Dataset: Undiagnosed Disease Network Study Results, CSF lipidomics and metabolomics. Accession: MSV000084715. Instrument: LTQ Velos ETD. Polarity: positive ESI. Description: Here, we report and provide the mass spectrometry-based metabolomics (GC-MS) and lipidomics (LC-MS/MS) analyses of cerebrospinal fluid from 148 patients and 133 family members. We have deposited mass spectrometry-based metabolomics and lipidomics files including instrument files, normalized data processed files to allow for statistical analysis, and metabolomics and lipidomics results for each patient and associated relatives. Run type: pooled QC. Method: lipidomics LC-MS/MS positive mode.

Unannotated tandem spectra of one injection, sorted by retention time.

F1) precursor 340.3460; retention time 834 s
#m/z	norm. int.
323.3354	100
305.3142	49
340.3506	11
304.3672	6
303.3329	4
284.3177	3
256.2616	3
270.3082	3
227.2491	2
241.2062	2
111.1416	2
255.2551	2
269.2922	2
213.2490	2

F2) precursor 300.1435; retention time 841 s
#m/z	norm. int.
283.2285	100
282.2516	84
171.1292	20
245.1158	20
125.0251	18
177.2190	15
241.1849	14
243.8838	12
178.1739	12
240.1760	11
236.2845	8
259.0309	8
168.0069	6
100.9308	5

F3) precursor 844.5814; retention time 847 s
#m/z	norm. int.
788.3776	100
826.7034	26
732.3173	16
801.7025	11
781.5001	9
784.3855	8
758.5328	7
626.3785	7
785.5981	6
739.6367	6
787.2406	6
532.3011	6
707.9846	5
731.4353	5

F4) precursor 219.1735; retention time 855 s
#m/z	norm. int.
203.1821	100
201.0711	53
174.9921	32
178.0010	23
159.0426	19
163.1964	14
161.1177	10
135.1654	10
158.1883	7
149.0107	6
120.9133	4

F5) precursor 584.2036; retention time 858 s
#m/z	norm. int.
237.0788	100
239.0752	56
238.0791	33
311.0975	6
313.0944	6
312.0988	3
357.0676	1
163.0603	1

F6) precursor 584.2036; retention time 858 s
#m/z	norm. int.
535.0347	100
237.0638	18
239.0377	13
238.0704	7
373.0783	5
313.0717	2
371.0835	2
533.4459	2
311.0558	1
372.1432	1
386.9125	1
312.1729	1

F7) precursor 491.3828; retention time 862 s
#m/z	norm. int.
473.2771	100
482.7538	35
431.3008	30
433.4036	20
474.3427	19
435.2011	17
483.4122	12
371.1920	11
403.2736	10
406.0339	7
427.8492	7
343.0890	7
417.3566	7
434.3595	6

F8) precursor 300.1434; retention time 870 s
#m/z	norm. int.
283.0990	100
282.1452	36
254.1359	18
240.1650	15
185.1262	15
199.8873	12
209.1340	10
215.0225	10
230.1662	8
143.9999	8
164.0266	7
256.0186	6
167.1404	6
191.1084	6

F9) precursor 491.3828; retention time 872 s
#m/z	norm. int.
473.2842	100
482.7599	53
483.3677	32
431.2515	26
433.3896	18
371.2368	15
403.2635	12
474.1970	12
447.4720	9
406.0260	8
341.3666	7
449.1560	7
446.6939	7
387.3241	7

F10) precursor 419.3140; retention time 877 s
#m/z	norm. int.
148.9297	100
275.0261	62
293.1003	24
127.0189	19
85.0618	7
401.2404	2

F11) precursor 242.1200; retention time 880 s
#m/z	norm. int.
223.9422	100
182.1528	86
225.0567	39
200.0220	18
147.0423	14
196.1972	14
169.0817	11
149.1939	9
199.0993	7
178.9279	7
104.9206	7
109.0138	6
130.0360	6
157.1133	6

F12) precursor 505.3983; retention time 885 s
#m/z	norm. int.
206.1333	100
207.1369	50
385.1806	13
133.0861	8
477.0230	7
161.9259	7
277.1772	6
175.7879	6
181.9086	6
310.8269	6
172.1962	6

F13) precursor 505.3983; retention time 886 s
#m/z	norm. int.
496.7643	100
487.4364	67
206.0654	44
497.4193	44
207.0801	36
488.3148	24
445.3597	21
469.4154	12
431.3137	11
407.2019	10
417.4288	8
420.9919	6
393.0409	6
447.3696	6

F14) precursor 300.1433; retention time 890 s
#m/z	norm. int.
283.2269	100
282.1711	90
240.1075	55
168.1068	27
258.2184	20
258.8657	16
241.0813	14
250.2041	13
212.0924	12
164.9401	11
93.0903	11
173.1798	10
222.1711	9
197.1729	8

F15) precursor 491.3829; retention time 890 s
#m/z	norm. int.
371.1624	100
164.9203	30
142.9484	20
372.1621	14
123.1170	13
109.1015	11
211.0923	11
474.1974	10
360.1689	9
357.1466	9
431.2697	8
91.8654	7
417.2197	7
129.9851	7

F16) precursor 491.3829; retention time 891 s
#m/z	norm. int.
473.2735	100
482.8319	37
431.3786	31
474.1746	17
371.1948	13
433.2870	12
403.1463	10
435.2775	9
405.9919	8
455.4262	8
429.2461	5
284.9363	5
353.1183	5
333.1468	4

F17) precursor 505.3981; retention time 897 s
#m/z	norm. int.
487.3651	100
496.7019	94
497.3611	35
444.8353	22
488.3511	16
441.8457	13
431.2298	13
447.4880	12
445.4663	12
459.4658	12
357.1136	12
442.8376	11
271.1495	11
183.0617	9

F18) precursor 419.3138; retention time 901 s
#m/z	norm. int.
275.0751	100
148.9367	95
127.0057	33
293.1232	18
401.3026	12
363.2131	5
273.7885	5
402.2646	4
359.2206	3
335.0458	2
331.2504	2
345.2042	2
377.2645	2
361.2690	2

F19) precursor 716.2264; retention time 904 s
#m/z	norm. int.
355.0691	100
237.0791	64
341.0172	47
359.0279	29
281.0506	24
285.0092	21
223.0631	17
299.0610	17
429.0885	14
266.9988	13
149.0445	12
225.0423	8
371.1016	7
221.0842	3

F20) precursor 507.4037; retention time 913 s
#m/z	norm. int.
489.2966	100
371.1285	24
448.2339	19
447.1623	18
471.4781	11
498.6796	10
419.2282	9
449.1387	9
225.0009	9
490.3030	8
443.7675	8
394.8871	7
423.0379	6
425.0232	6

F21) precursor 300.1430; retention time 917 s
#m/z	norm. int.
283.0230	100
281.9908	60
214.9857	24
199.1228	23
212.0367	21
254.0669	17
272.1839	16
125.0974	14
227.0339	14
239.9765	14
181.1316	11
264.1493	11
186.1658	10
241.0345	10

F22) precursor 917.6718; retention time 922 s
#m/z	norm. int.
470.2235	100
469.2241	58
471.2174	52

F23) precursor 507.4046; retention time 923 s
#m/z	norm. int.
489.4289	100
447.1678	33
471.4289	20
448.3122	17
395.0865	10
488.7499	10
371.2287	9
490.5246	8
422.0509	8
252.9524	7
419.0130	7
498.4566	7
461.4525	6
449.3757	6

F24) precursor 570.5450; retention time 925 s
#m/z	norm. int.
272.2844	100
225.1701	43
254.2910	23
496.4809	16
328.3128	15
134.9905	11
123.0304	5
149.1105	5
207.1876	5
121.0002	5
151.1373	4
163.1085	4
137.0963	4
153.0881	3

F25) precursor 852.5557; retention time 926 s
#m/z	norm. int.
283.0077	100
592.5327	41
570.5266	40
610.5414	9
834.4821	3
265.0089	3
581.2141	2
690.5628	1
283.9671	1
563.2545	1
628.3432	1
203.0018	1

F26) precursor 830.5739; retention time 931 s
#m/z	norm. int.
645.4963	100
570.6299	95
812.7977	56
685.4551	49
770.7082	25
684.5558	20
730.6273	17
784.7172	15
811.7708	15
603.5721	14
686.5483	13
587.0676	12
613.5208	8
674.5899	7

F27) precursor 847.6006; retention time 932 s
#m/z	norm. int.
787.5624	100
829.5683	62
830.4544	46
576.4589	46
401.1451	40
773.5214	35
743.8177	33
749.0260	32
774.8278	31
789.5482	29
759.5791	28
501.4744	25
728.8799	25
706.5707	22

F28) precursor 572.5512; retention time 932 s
#m/z	norm. int.
273.2421	100
272.2517	94
225.1570	45
226.1373	37
255.2151	25
497.4714	20
254.2343	20
329.2616	17
135.0060	13
328.2671	13
274.2597	10
149.0962	7
136.0048	7
137.0229	7

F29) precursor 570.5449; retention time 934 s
#m/z	norm. int.
272.2476	100
225.1392	50
328.2970	14
496.4770	13
135.0245	9
271.2795	7
137.0297	6
148.9730	4
123.0011	4
121.1007	4
151.0267	4
207.2134	3
273.1958	3
153.0290	3

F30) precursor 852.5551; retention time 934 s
#m/z	norm. int.
282.9688	100
592.5053	45
570.4903	42
610.4511	11
264.9980	2
834.4631	2
581.2158	2
628.3066	2
283.7999	2
690.4196	2
817.2008	1
401.2564	1
203.0217	1

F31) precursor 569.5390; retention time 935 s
#m/z	norm. int.
272.2411	100
225.1319	47
254.2462	23
328.2795	14
496.4451	14
134.9916	10
149.0537	7
123.0273	6
207.1343	6
137.0393	5
120.9897	4
151.0549	4
158.0900	4
163.0712	4

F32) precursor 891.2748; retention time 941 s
#m/z	norm. int.
302.9036	100
816.4476	91
831.4638	83
619.2620	59
793.3519	54
592.2128	52
872.7025	51
545.2189	51
817.5428	43
804.4060	35
546.2477	31
805.4868	30
648.3486	26
832.7240	24

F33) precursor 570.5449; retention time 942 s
#m/z	norm. int.
272.2681	100
514.1771	85
225.1534	41
254.2422	21
513.2559	16
328.2619	15
134.9684	10
496.4780	10
553.3943	8
458.2280	8
271.3031	7
515.1519	7
137.0999	6
123.0392	5

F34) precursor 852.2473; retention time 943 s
#m/z	norm. int.
282.9341	100
817.0607	64
592.4552	50
570.5045	41
354.9711	24
356.9943	18
371.0075	13
445.1533	11
356.0547	11
610.4836	8
447.0962	8
431.0479	7
815.7305	6
569.6952	6

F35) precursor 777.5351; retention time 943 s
#m/z	norm. int.
207.9979	100
570.5469	36
120.9660	16
592.5285	12
110.0210	4
272.2966	2
690.5045	2
225.2212	2
448.2818	2
95.0852	1
401.2065	1
610.5389	1

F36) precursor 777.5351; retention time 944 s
#m/z	norm. int.
207.9133	100
690.4293	93
570.5170	85
592.5090	33
679.5220	33
610.4539	6
569.8463	6
461.1853	5
488.2378	5
535.3557	3
506.2946	2
678.5511	2
208.8251	1
759.5721	1

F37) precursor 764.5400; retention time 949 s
#m/z	norm. int.
592.5273	100
194.9425	96
570.5414	82
610.5508	9
569.7593	5
591.7014	4
746.4679	4
522.3193	4
493.2428	3
448.3187	3
690.4868	2
176.9386	2
540.3133	2
475.2233	1

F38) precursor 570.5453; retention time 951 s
#m/z	norm. int.
272.3397	100
225.2315	45
254.3132	21
496.4686	17
328.3901	16
135.0840	9
271.3218	6
123.0895	6
137.1528	5
514.4230	4
149.1884	4
207.2611	4
158.1662	4
172.1726	3

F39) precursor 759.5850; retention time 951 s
#m/z	norm. int.
570.6481	100
741.7911	68
572.5199	67
574.5484	55
573.6725	44
313.1146	38
503.2106	38
504.0543	36
571.5333	35
641.7645	28
430.2232	27
529.4375	27
672.1537	24
431.0917	23

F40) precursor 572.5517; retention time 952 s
#m/z	norm. int.
273.2685	100
272.2717	94
225.1299	50
226.1651	37
497.4882	24
255.2940	22
254.2536	22
329.3109	17
134.9969	16
328.3074	14
149.0027	9
274.2597	9
137.0460	8
136.0111	7

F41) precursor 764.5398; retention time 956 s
#m/z	norm. int.
592.4653	100
194.8978	97
570.4766	78
610.5260	10
746.4741	4
569.5336	4
591.5293	3
522.3336	3
448.3023	2
493.2282	2
690.4136	2
708.3937	2
540.2684	2
176.8622	2

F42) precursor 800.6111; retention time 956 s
#m/z	norm. int.
570.5674	100
230.9975	73
646.4177	56
712.4144	51
713.3997	48
782.1588	48
511.0867	26
744.0841	14
509.9496	13
726.2448	12
301.2839	11
742.7270	11
515.4171	11
184.0455	11

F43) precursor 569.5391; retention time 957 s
#m/z	norm. int.
225.1617	100
254.1488	53
328.3098	42
496.5183	33
135.0276	25
121.0466	19
149.0349	15
163.1071	13
207.1658	11
137.0501	10
514.4141	8
123.0498	6
153.0918	6
158.1711	6

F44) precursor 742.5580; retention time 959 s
#m/z	norm. int.
570.5077	100
724.3967	34
611.3637	9
725.4680	8
684.7881	8
500.4434	8
346.2889	7
682.4907	6
564.3714	6
652.8149	6
685.6428	6
380.0642	5
382.2617	5
698.5176	5

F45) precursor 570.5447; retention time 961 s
#m/z	norm. int.
272.2092	100
225.1246	41
273.2061	21
254.2168	21
328.2355	17
496.3978	10
135.0075	9
226.2010	9
137.0175	5
148.9919	5
497.4268	5
123.0154	5
207.1944	4
255.2229	4

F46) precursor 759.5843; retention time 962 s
#m/z	norm. int.
699.7191	100
741.6452	89
740.5891	76
283.0428	63
742.6610	57
281.1627	56
629.5820	47
703.3521	43
671.7130	38
576.5291	37
434.3673	35
504.1553	34
632.6547	32
592.2776	32

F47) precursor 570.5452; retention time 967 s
#m/z	norm. int.
570.5443	100
272.3108	75
225.1316	35
254.2687	18
328.3410	13
496.4602	11
135.0461	9
149.0936	6
123.0434	6
207.2021	3
163.1733	3
137.1284	3
553.4709	3
151.1264	3

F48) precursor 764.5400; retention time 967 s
#m/z	norm. int.
592.4362	100
194.8931	97
570.4384	80
610.4729	10
746.3973	5
522.2261	4
690.4503	4
591.6161	3
448.2176	3
493.2150	2
176.8587	2
708.4366	2
540.2976	2
401.1122	2

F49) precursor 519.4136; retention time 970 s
#m/z	norm. int.
501.4352	100
459.3194	28
483.2110	13
461.4473	13
502.4055	12
435.0086	12
477.0786	10
457.1890	9
510.5753	9
431.3171	8
491.2917	8
492.0349	8
142.0003	7
255.0579	7

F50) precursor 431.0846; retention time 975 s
#m/z	norm. int.
342.9840	100
340.9815	18
342.0015	15
360.9541	13
360.0479	3
358.9348	2
343.9926	2
320.9300	1

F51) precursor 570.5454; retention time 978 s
#m/z	norm. int.
272.2132	100
225.0941	49
254.2024	31
553.3740	16
328.1839	15
134.9775	11
496.4734	7
149.1149	6
371.1437	6
271.2213	6
122.9766	5
207.1622	5
137.0526	5
151.1092	4

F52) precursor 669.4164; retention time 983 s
#m/z	norm. int.
611.4025	100
651.5558	40
613.3222	31
652.6519	17
595.5511	12
571.4333	11
609.2091	11
660.7648	10
211.2358	8
575.3314	8
623.5689	8
548.0175	7
485.4352	7
584.2195	7

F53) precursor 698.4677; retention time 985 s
#m/z	norm. int.
611.2673	100
680.4581	12
681.3632	8
613.2583	6
679.5728	5
638.3799	5
639.4262	5
663.4112	3
690.5809	3
622.3980	3
208.1472	2
612.1866	2
614.0601	2
640.0708	2

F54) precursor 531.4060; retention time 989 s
#m/z	norm. int.
345.2988	100
273.2213	43
291.2076	40
513.3494	30
346.1743	17
344.6829	7
514.3534	6
274.1620	5
185.2077	5
167.1638	4
292.2156	4
123.0595	3
363.2196	2
255.2217	2

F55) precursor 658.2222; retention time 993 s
#m/z	norm. int.
237.0790	100
239.0754	40
238.0794	32
163.0604	6
311.0974	5
313.0944	4
312.0990	2
165.0569	1
181.0718	1

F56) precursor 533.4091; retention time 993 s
#m/z	norm. int.
347.2029	100
515.3724	61
346.2082	57
345.1652	29
275.1812	29
514.4066	23
293.1912	22
274.2229	20
273.1879	18
292.1787	15
111.0989	12
291.1778	11
125.0903	5
112.0515	4

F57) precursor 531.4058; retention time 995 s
#m/z	norm. int.
345.1244	100
513.2985	40
273.0877	38
291.0762	29
111.0330	7
167.0532	4
185.0791	4
512.4385	3
122.8902	2
125.0197	2
363.1192	2
97.1259	2
344.1805	1
169.0677	1

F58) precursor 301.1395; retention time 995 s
#m/z	norm. int.
301.1363	100
240.0632	38
283.0789	7
245.0777	6
240.8994	4
255.1423	3
292.6810	2
227.1266	2
165.0906	2
199.0163	2
284.1432	1
197.0994	1
282.0880	1
264.9976	1

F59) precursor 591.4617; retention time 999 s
#m/z	norm. int.
573.2889	100
574.3049	76
533.3763	61
531.3415	36
532.7130	17
507.1143	14
517.3481	13
535.3828	13
515.3936	11
309.2030	10
555.4933	9
506.0026	8
534.7346	7
336.6591	6

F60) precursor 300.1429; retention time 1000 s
#m/z	norm. int.
283.1787	100
114.0578	94
282.1121	82
237.2490	57
266.2359	50
242.7688	37
199.1989	32
240.1089	27
265.3040	24
134.1540	20
283.9907	17
124.1353	15
277.3157	14
241.1129	13

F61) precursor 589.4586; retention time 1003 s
#m/z	norm. int.
531.3525	100
571.3444	83
529.3853	22
270.0772	19
475.1548	12
553.5885	12
572.1334	10
445.8148	10
530.3302	9
504.3024	9
375.4393	9
311.0549	9
545.6984	8
492.0150	8

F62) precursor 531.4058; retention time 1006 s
#m/z	norm. int.
345.1351	100
513.3087	43
273.1184	40
291.0820	26
111.0558	7
185.1278	4
167.0834	3
363.1676	3
125.0159	2
96.9907	2
122.9018	2
255.0984	1
471.2469	1
512.1899	1

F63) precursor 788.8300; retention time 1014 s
#m/z	norm. int.
262.2523	100
728.4521	75
184.0729	20
546.2518	17
729.4593	15
198.9732	10
280.2639	10
499.1719	8
610.0085	7
473.1909	7
382.4422	7
138.8756	7
133.0855	7
702.8970	6

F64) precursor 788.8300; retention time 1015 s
#m/z	norm. int.
728.5184	100
771.6093	79
770.6213	69
729.4612	62
603.6884	48
608.6324	47
626.6248	26
262.2536	25
703.3373	19
609.6197	18
499.3024	16
752.4588	15
772.6888	15
601.8839	13

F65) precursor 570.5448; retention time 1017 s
#m/z	norm. int.
272.1816	100
225.0689	49
553.3678	24
254.2036	20
328.2141	15
496.4739	12
134.9513	11
371.1270	11
271.2809	7
149.0860	7
137.0460	5
552.3482	5
299.2348	5
121.0227	5

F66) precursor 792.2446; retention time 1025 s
#m/z	norm. int.
184.0728	100
549.2236	14
357.0658	14
237.0787	12
355.0688	12
502.1478	10
343.0140	8
356.0701	8
728.4581	7
341.0198	6
464.2423	6
281.0498	6
285.0103	5
342.0156	5

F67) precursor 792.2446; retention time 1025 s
#m/z	norm. int.
743.0955	100
505.0174	59
757.1780	34
430.9774	29
503.0004	28
759.5674	27
742.2291	23
429.0206	23
504.0244	21
280.9338	20
502.0828	18
728.3664	15
370.9637	15
430.0510	15

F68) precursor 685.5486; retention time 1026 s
#m/z	norm. int.
570.5266	100
668.4850	31
667.7137	10
430.1123	3
666.8955	3
656.3899	2
599.8740	2
601.0425	2
641.5834	1
555.3600	1
625.4280	1
327.2043	1
649.5894	1
627.5107	1

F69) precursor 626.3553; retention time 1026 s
#m/z	norm. int.
226.9498	100
102.9844	23
283.2621	11
300.8347	10
371.1600	9
180.9614	9
328.8304	9
272.9569	6
339.0722	5
342.2441	4
620.3518	4
154.1855	4

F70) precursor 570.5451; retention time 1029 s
#m/z	norm. int.
570.5404	100
272.3264	59
225.1742	34
553.4246	27
254.1687	16
328.3723	10
496.4796	8
371.2298	7
135.0933	6
552.3831	5
207.1754	4
123.0520	4
514.4468	4
158.1875	3

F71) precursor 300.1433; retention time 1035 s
#m/z	norm. int.
283.2246	100
282.2887	32
265.1245	24
241.2019	23
145.8632	11
209.1604	10
216.1656	9
240.0796	9
258.3037	9
168.0837	9
258.9553	7
243.2474	7
191.0185	6
175.0085	6

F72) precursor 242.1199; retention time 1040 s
#m/z	norm. int.
224.1244	100
225.0425	62
182.0649	60
199.9608	24
206.0579	21
195.9206	18
123.0788	15
113.0977	14
201.0100	14
149.1051	13
137.0153	10
197.1811	9
168.0293	8
184.2386	8

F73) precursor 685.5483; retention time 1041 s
#m/z	norm. int.
570.4985	100
668.4136	34
667.3924	21
430.0530	7
625.5492	6
429.1074	5
431.0978	4
569.4933	4
627.3870	4
600.2213	3
327.2112	3
639.3708	3
601.0065	3
426.2984	3

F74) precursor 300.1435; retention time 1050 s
#m/z	norm. int.
283.2283	100
240.1640	34
132.1270	19
241.0149	19
151.0939	17
265.2958	15
212.0919	15
213.9221	13
238.1795	12
268.1404	11
150.0745	10
198.0090	10
254.1796	9
246.0439	9

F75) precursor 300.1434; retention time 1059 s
#m/z	norm. int.
283.1655	100
282.1704	91
240.0694	23
258.0193	17
241.1344	16
179.1847	12
188.1706	11
264.1248	11
218.1672	11
226.2831	10
170.8576	10
259.1495	9
97.9989	9
85.1080	8

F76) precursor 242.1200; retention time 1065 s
#m/z	norm. int.
224.2552	100
199.9457	49
183.1718	23
80.9468	21
223.1716	13
200.9445	12
225.2783	10
206.1525	9
166.1380	9
127.0147	8
123.1296	8
184.1410	8
169.0510	7
97.0301	7

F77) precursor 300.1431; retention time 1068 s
#m/z	norm. int.
282.0881	100
283.1762	95
240.1308	71
265.2121	50
168.1906	38
101.9494	30
241.1372	29
137.1776	28
176.2278	21
254.1349	17
259.0527	16
225.1705	16
226.2132	15
133.0049	12

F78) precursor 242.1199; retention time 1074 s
#m/z	norm. int.
223.9278	100
182.0270	71
225.1573	68
183.0284	38
199.8698	35
210.1779	19
169.1952	15
107.0925	14
184.2149	12
141.0811	11
170.1581	11
155.0893	10
181.1410	10
151.1795	10

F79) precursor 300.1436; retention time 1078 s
#m/z	norm. int.
283.2272	100
282.2565	62
241.2538	23
204.2309	21
164.1558	17
264.3098	11
272.2992	11
268.1558	11
160.9196	10
236.1417	9
244.1755	9
256.0735	8
168.1196	7
111.0813	6

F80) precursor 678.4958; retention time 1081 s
#m/z	norm. int.
537.4774	100
536.4749	12
535.4712	11
109.1009	5
209.1897	4
210.1936	4
95.0851	3
121.1009	3
253.2490	2
184.0728	2
123.1164	2
135.1163	2
407.1573	2
254.2558	2

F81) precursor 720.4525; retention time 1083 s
#m/z	norm. int.
450.0933	100
385.0778	50
677.3122	41
494.1747	29
429.2166	23
451.0641	19
678.3945	13
167.8559	13
428.0906	10
386.1211	7
472.2114	7
394.1180	7
702.5184	7
495.2082	5

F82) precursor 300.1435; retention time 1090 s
#m/z	norm. int.
283.2050	100
282.1523	89
272.2983	36
95.0503	30
240.1549	23
268.2800	18
123.0658	17
128.0981	15
241.0723	14
259.0464	12
222.0856	10
168.1722	9
258.1294	9
237.1993	7

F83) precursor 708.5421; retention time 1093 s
#m/z	norm. int.
184.0728	100
185.0765	26
186.0772	12
124.9992	3

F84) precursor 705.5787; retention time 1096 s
#m/z	norm. int.
184.0730	100
185.0766	28
186.0774	12
124.9995	3

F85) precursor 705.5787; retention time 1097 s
#m/z	norm. int.
184.0026	100
185.0018	34
185.9985	14
687.4971	13
686.6229	2

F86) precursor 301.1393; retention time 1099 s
#m/z	norm. int.
240.2033	100
283.2475	24
245.0384	14
241.2530	12
255.2081	6
239.0588	6
159.1492	4
199.1105	3
173.0423	3
265.1571	3
284.1335	3
189.0647	2
97.1125	2
139.0753	2

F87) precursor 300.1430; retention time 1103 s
#m/z	norm. int.
283.2433	100
240.2104	32
254.0966	29
242.2178	28
114.1566	25
241.0038	25
167.9904	25
194.1346	20
258.9678	18
177.2184	17
262.1835	11
204.9738	10
189.1144	8
95.1103	5

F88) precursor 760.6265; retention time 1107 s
#m/z	norm. int.
577.5618	100
701.5549	53
146.9816	10
760.6288	5
537.5703	3
555.5807	2

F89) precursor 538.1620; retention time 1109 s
#m/z	norm. int.
283.0482	100
417.0341	93
281.0509	88
149.0446	76
301.0587	67
299.0611	56
282.0514	42
300.0616	29
147.0655	26
343.0149	21
151.0414	20
346.9736	18
328.9630	16
221.0842	16

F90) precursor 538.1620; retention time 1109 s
#m/z	norm. int.
521.0636	100
505.0662	38
283.0689	11
281.0500	9
282.0479	4
504.2814	4
301.0221	3
298.9799	2

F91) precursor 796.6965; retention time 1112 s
#m/z	norm. int.
184.0729	100
463.3141	31
664.5093	27
362.9070	26
601.1631	24
708.7859	23
113.9824	23
402.3153	23
241.9093	23
178.9837	22
300.0443	21
281.9439	21
